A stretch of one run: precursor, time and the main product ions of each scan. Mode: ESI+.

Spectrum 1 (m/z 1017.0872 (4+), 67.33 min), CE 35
730.5051; 39 / 771.2059; 24 / 855.3457; 35 / 878.6271; 100 / 879.8673; 36 / 900.7035; 26 / 958.3099; 24 / 988.2620; 41 / 1156.1240; 99 / 1269.7527; 34

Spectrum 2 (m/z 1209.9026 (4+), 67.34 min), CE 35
774.0209; 52 / 1047.0499; 83 / 1047.8127; 49 / 1060.0477; 97 / 1102.9930; 71 / 1163.2200; 39 / 1164.1609; 39 / 1191.8500; 68 / 1284.9285; 58 / 1475.7559; 100

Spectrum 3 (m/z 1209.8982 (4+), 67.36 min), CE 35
1036.7791; 10 / 1054.4912; 11 / 1255.9292; 13 / 1262.0842; 60 / 1356.0564; 17 / 1394.0795; 34 / 1428.0880; 26 / 1471.1110; 44 / 1476.7487; 100 / 1477.3624; 30

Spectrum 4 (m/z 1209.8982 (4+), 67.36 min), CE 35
1164.1665; 10 / 1256.1682; 13 / 1262.1816; 32 / 1356.5850; 15 / 1393.9557; 17 / 1394.6183; 23 / 1427.9983; 27 / 1471.0580; 22 / 1476.4650; 17 / 1477.2635; 100

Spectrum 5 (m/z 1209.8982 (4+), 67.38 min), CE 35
885.5360; 62 / 933.6162; 33 / 975.2970; 59 / 1047.2218; 42 / 1077.1567; 27 / 1173.2402; 40 / 1191.6707; 100 / 1284.7363; 29 / 1423.4572; 44 / 1514.9596; 37

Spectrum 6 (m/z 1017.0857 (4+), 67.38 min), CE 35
851.5966; 65 / 970.5859; 40 / 997.9446; 58 / 999.4614; 98 / 1064.0881; 100 / 1120.5212; 57 / 1155.3621; 75 / 1156.0471; 68 / 1158.9011; 45 / 1268.6288; 58

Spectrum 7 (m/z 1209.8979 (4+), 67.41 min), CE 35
410.3246; 7 / 1054.4983; 9 / 1256.2528; 20 / 1261.8584; 15 / 1262.6023; 19 / 1356.5747; 19 / 1394.3004; 28 / 1428.2719; 23 / 1471.0887; 27 / 1477.1591; 100

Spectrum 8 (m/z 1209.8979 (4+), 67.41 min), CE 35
655.4911; 72 / 883.1967; 49 / 917.6125; 43 / 983.1738; 92 / 1011.5175; 58 / 1047.5901; 62 / 1192.2526; 70 / 1448.0082; 64 / 1475.9482; 100 / 1608.7511; 49

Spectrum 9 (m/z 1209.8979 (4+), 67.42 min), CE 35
1054.4983; 8 / 1256.3259; 8 / 1262.4070; 39 / 1356.8848; 12 / 1394.5055; 30 / 1428.1569; 17 / 1465.3386; 8 / 1471.3865; 28 / 1477.1808; 100 / 1477.8927; 24

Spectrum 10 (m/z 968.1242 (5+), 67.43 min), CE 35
751.0459; 35 / 830.8178; 58 / 856.2704; 36 / 872.9559; 76 / 909.7292; 63 / 946.1287; 27 / 1102.9377; 100 / 1212.6782; 46 / 1246.3840; 60 / 1261.6208; 91

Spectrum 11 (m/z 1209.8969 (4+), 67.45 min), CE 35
1164.7141; 8 / 1262.3760; 32 / 1357.1826; 9 / 1394.2482; 12 / 1394.9918; 15 / 1428.1198; 16 / 1465.4075; 9 / 1471.4205; 27 / 1476.6548; 7 / 1477.4181; 100

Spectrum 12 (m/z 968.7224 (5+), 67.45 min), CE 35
788.4996; 8 / 873.2793; 8 / 910.0707; 12 / 929.4315; 11 / 939.6186; 17 / 942.5208; 12 / 993.1664; 9 / 1070.7953; 6 / 1103.2097; 100 / 1284.2494; 7

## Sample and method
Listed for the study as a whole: Petroselinum crispum, blank sample
MS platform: LTQ-FT (Thermo Fisher Scientific)
Sample: treatment: cultivation shelf grown, 34S labeled; organism: Petroselinum crispum; tissue: shoot; cultivar: Paramount
Dataset: LC-MS analysis of parsley
Repository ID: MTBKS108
